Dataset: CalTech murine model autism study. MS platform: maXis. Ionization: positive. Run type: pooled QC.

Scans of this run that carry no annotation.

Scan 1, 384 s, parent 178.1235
117.068 (13), 119.050 (16), 135.971 (6), 140.003 (4), 155.038 (8), 163.011 (7), 163.992 (7), 169.991 (5), 172.947 (6), 178.124 (100)

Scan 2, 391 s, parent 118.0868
115.013 (14), 118.088 (100)

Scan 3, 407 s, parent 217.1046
135.967 (12), 141.066 (9), 157.125 (9), 159.010 (8), 193.002 (11), 193.999 (9), 195.043 (10), 196.107 (18), 199.172 (9), 217.104 (100)

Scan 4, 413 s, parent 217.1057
131.969 (12), 139.999 (9), 158.012 (9), 158.991 (10), 169.994 (10), 175.989 (10), 193.003 (14), 195.143 (11), 199.171 (15), 217.104 (100)

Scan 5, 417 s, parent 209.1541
118.050 (9), 144.000 (21), 151.007 (11), 166.094 (11), 179.088 (11), 189.164 (12), 193.119 (17), 194.134 (10), 206.260 (10), 209.156 (100)

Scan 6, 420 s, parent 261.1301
98.975 (24), 116.990 (14), 126.041 (12), 195.016 (14), 214.036 (10), 214.102 (11), 217.995 (9), 245.961 (13), 248.008 (13), 261.132 (100)

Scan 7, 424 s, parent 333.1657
131.003 (11), 173.013 (10), 194.950 (10), 227.988 (10), 275.001 (10), 289.082 (12), 291.969 (9), 311.998 (10), 324.000 (10), 333.170 (100)

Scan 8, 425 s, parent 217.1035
128.987 (10), 156.935 (12), 163.153 (10), 175.035 (10), 180.028 (13), 186.036 (9), 195.013 (17), 207.023 (11), 211.012 (9), 217.107 (100)

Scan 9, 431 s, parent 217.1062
90.974 (9), 133.929 (11), 134.995 (9), 144.977 (9), 151.940 (8), 158.016 (10), 175.964 (9), 192.964 (8), 212.994 (7), 217.106 (100)

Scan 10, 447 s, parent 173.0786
88.012 (10), 113.937 (8), 130.062 (9), 132.001 (9), 133.933 (11), 136.121 (12), 154.974 (12), 158.979 (8), 161.048 (17), 173.082 (100)

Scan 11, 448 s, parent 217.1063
116.002 (9), 137.057 (9), 143.022 (8), 170.020 (12), 170.994 (9), 176.024 (12), 191.977 (9), 192.975 (9), 210.954 (9), 217.106 (100)

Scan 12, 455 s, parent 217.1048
128.966 (9), 152.002 (12), 174.016 (10), 184.018 (18), 185.007 (13), 186.003 (14), 186.999 (10), 193.121 (12), 210.922 (24), 217.105 (100)

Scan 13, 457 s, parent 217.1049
133.932 (25), 149.983 (10), 151.941 (18), 169.106 (12), 176.001 (12), 177.021 (17), 190.997 (10), 193.062 (13), 195.124 (11), 217.104 (100)

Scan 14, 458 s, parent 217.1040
134.889 (10), 137.994 (10), 148.170 (8), 158.082 (14), 176.023 (10), 177.003 (12), 180.988 (11), 194.985 (12), 195.003 (10), 217.105 (100)

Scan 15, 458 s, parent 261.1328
94.066 (11), 111.030 (17), 158.012 (11), 160.011 (17), 182.994 (16), 191.095 (11), 195.015 (13), 218.975 (12), 223.208 (28), 261.133 (100)

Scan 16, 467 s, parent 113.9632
90.954 (20), 93.955 (14), 99.007 (14), 113.967 (100)

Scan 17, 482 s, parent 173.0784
131.932 (28), 149.942 (16), 150.012 (15), 151.017 (8), 153.945 (9), 154.959 (8), 155.976 (10), 156.107 (9), 159.956 (7), 173.078 (100)

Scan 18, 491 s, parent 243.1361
114.958 (7), 160.005 (8), 162.915 (10), 164.009 (6), 181.955 (7), 203.991 (6), 210.926 (6), 218.136 (7), 223.137 (8), 243.136 (100)

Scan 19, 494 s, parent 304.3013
91.054 (16), 113.052 (7), 212.237 (13), 213.251 (7), 230.993 (7), 249.959 (8), 250.043 (7), 276.923 (7), 291.085 (8), 304.304 (100)

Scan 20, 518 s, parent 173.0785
127.023 (9), 130.052 (9), 130.931 (9), 131.933 (9), 133.926 (10), 145.092 (9), 150.012 (24), 151.934 (9), 161.032 (11), 173.079 (100)

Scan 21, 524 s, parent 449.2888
121.101 (7), 130.112 (5), 164.993 (7), 220.030 (6), 298.020 (6), 379.950 (6), 393.417 (6), 423.219 (6), 426.319 (11), 449.287 (100)

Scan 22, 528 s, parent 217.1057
120.939 (8), 133.932 (14), 158.014 (6), 163.085 (6), 173.981 (11), 176.959 (9), 192.912 (11), 192.997 (15), 197.089 (7), 217.106 (100)

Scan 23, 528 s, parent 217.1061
133.961 (7), 142.989 (9), 158.905 (6), 169.951 (6), 174.961 (21), 176.021 (6), 186.099 (8), 191.995 (9), 195.017 (10), 217.105 (100)

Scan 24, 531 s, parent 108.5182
86.007 (62), 90.947 (100), 98.954 (45), 99.881 (26), 99.947 (52)

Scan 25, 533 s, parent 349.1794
140.895 (11), 141.985 (11), 217.070 (9), 234.101 (12), 252.883 (13), 260.955 (12), 307.356 (9), 323.825 (14), 325.066 (21), 349.176 (100)

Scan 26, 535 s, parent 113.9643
83.039 (12), 83.065 (17), 95.026 (10), 95.045 (6), 110.021 (11), 113.963 (100)

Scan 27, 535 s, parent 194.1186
130.999 (4), 132.962 (5), 135.046 (34), 151.127 (4), 152.116 (7), 171.970 (5), 172.975 (7), 179.107 (5), 183.096 (8), 194.120 (100)

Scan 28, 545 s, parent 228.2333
115.969 (15), 130.122 (9), 141.987 (12), 158.015 (21), 163.987 (11), 170.127 (12), 181.003 (10), 204.967 (11), 206.002 (11), 228.232 (100)

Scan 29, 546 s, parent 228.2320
115.968 (8), 125.983 (12), 140.001 (9), 142.816 (8), 145.957 (10), 162.996 (9), 186.983 (11), 210.061 (8), 213.138 (11), 228.234 (100)

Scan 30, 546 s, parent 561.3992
187.116 (11), 276.842 (8), 345.152 (11), 459.885 (8), 484.118 (11), 499.282 (9), 528.771 (12), 537.710 (9), 559.305 (10), 561.397 (100)

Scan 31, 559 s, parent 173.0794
90.948 (12), 126.964 (13), 130.066 (21), 131.933 (27), 133.959 (12), 149.966 (16), 150.969 (12), 155.979 (11), 156.102 (12), 173.077 (100)

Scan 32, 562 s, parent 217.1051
133.933 (10), 135.924 (5), 160.935 (6), 171.115 (5), 174.960 (7), 192.911 (7), 195.031 (5), 211.018 (5), 212.999 (6), 217.106 (100)

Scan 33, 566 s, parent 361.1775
195.949 (10), 208.859 (11), 291.890 (12), 292.003 (12), 300.015 (11), 311.158 (18), 340.157 (12), 343.167 (12), 359.247 (10), 361.179 (100)

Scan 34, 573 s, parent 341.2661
83.022 (8), 123.018 (6), 184.955 (7), 186.119 (10), 222.030 (11), 275.966 (9), 276.117 (15), 332.804 (10), 339.139 (10), 341.267 (100)

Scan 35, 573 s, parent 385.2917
175.990 (9), 177.015 (11), 184.076 (10), 221.100 (13), 248.915 (12), 286.076 (9), 310.185 (11), 355.893 (12), 364.889 (14), 385.292 (100)

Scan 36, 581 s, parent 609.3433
128.074 (5), 162.944 (4), 184.076 (11), 291.059 (4), 426.339 (6), 457.797 (4), 509.618 (5), 570.729 (4), 582.319 (5), 609.342 (100)

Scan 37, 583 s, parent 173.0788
109.101 (7), 117.017 (7), 128.099 (6), 131.929 (8), 131.971 (12), 133.928 (11), 133.968 (9), 153.961 (6), 154.961 (12), 173.078 (100)

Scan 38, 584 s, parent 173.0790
109.100 (7), 118.907 (7), 126.975 (8), 130.062 (7), 131.931 (10), 149.149 (6), 149.944 (7), 151.941 (7), 157.063 (7), 173.079 (100)

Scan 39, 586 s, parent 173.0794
111.949 (9), 113.961 (7), 130.959 (7), 131.059 (8), 131.926 (7), 132.967 (12), 149.917 (6), 151.935 (11), 153.960 (7), 173.077 (100)

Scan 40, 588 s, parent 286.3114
135.005 (14), 164.982 (15), 200.899 (14), 202.039 (15), 238.920 (15), 261.895 (29), 263.891 (19), 270.919 (14), 284.331 (65), 286.312 (100)

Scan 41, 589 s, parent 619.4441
129.058 (6), 223.159 (6), 244.994 (7), 257.007 (7), 437.232 (6), 444.171 (6), 572.614 (6), 574.179 (8), 617.514 (9), 619.438 (100)

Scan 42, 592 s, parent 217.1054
114.956 (7), 128.986 (12), 133.928 (8), 133.966 (7), 149.012 (7), 151.944 (12), 172.002 (7), 197.120 (25), 203.179 (7), 217.106 (100)

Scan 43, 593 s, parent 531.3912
136.059 (12), 235.911 (8), 236.061 (9), 323.806 (9), 356.940 (8), 400.791 (8), 411.019 (20), 412.035 (28), 495.148 (10), 531.384 (100)

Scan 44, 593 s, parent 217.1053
133.932 (19), 140.008 (9), 153.933 (6), 177.012 (7), 190.793 (7), 193.166 (7), 197.114 (10), 206.124 (14), 206.996 (5), 217.105 (100)

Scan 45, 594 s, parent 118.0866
99.004 (3), 118.087 (100)

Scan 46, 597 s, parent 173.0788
110.058 (8), 131.962 (6), 149.944 (12), 150.956 (5), 151.877 (8), 151.946 (16), 154.969 (10), 155.974 (7), 163.970 (8), 173.080 (100)

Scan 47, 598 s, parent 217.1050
133.931 (20), 135.927 (8), 151.930 (10), 155.001 (5), 157.069 (6), 169.990 (7), 176.084 (7), 176.955 (8), 195.020 (7), 217.106 (100)

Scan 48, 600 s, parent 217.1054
80.948 (21), 116.007 (6), 133.927 (7), 149.010 (7), 151.940 (6), 156.894 (9), 174.106 (7), 174.953 (10), 194.986 (7), 217.104 (100)

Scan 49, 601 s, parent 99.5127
87.004 (70), 96.009 (82), 97.011 (100), 98.007 (45)

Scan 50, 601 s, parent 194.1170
89.059 (14), 116.114 (16), 131.953 (9), 135.004 (10), 135.042 (14), 151.993 (8), 152.933 (14), 169.933 (10), 191.128 (10), 194.119 (100)

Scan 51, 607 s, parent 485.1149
125.038 (16), 135.004 (24), 157.088 (15), 163.150 (13), 223.064 (19), 335.029 (16), 415.277 (18), 423.777 (17), 467.346 (14), 485.113 (100)

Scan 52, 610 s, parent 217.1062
130.962 (9), 153.941 (9), 159.006 (14), 173.991 (7), 174.954 (14), 176.030 (7), 192.914 (8), 194.983 (8), 211.979 (11), 217.107 (100)

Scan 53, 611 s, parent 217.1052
80.941 (5), 133.929 (11), 161.082 (5), 171.000 (5), 171.948 (5), 174.955 (5), 176.086 (5), 176.949 (5), 194.964 (6), 217.104 (100)

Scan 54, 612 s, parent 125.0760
83.061 (52), 84.044 (54), 84.962 (58), 92.942 (38), 102.971 (42), 115.965 (100), 116.014 (37)

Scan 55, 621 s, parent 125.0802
83.059 (100), 109.054 (86), 115.967 (95)

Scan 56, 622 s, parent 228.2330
83.087 (16), 84.082 (12), 98.975 (9), 148.934 (9), 158.018 (15), 181.975 (16), 186.000 (8), 189.070 (12), 217.936 (12), 228.235 (100)

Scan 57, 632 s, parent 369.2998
123.064 (9), 175.118 (10), 237.077 (9), 266.115 (11), 290.040 (9), 307.956 (10), 324.332 (13), 339.174 (11), 350.309 (10), 369.298 (100)

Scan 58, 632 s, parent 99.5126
88.004 (61), 97.009 (36), 99.510 (100)

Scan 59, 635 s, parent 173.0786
86.095 (9), 102.944 (13), 131.963 (11), 133.931 (7), 140.897 (8), 151.940 (7), 154.969 (8), 173.078 (100)

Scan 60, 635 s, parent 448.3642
135.004 (19), 192.019 (15), 231.118 (15), 304.949 (15), 360.190 (13), 422.837 (18), 426.325 (14), 426.818 (29), 445.813 (17), 448.361 (100)
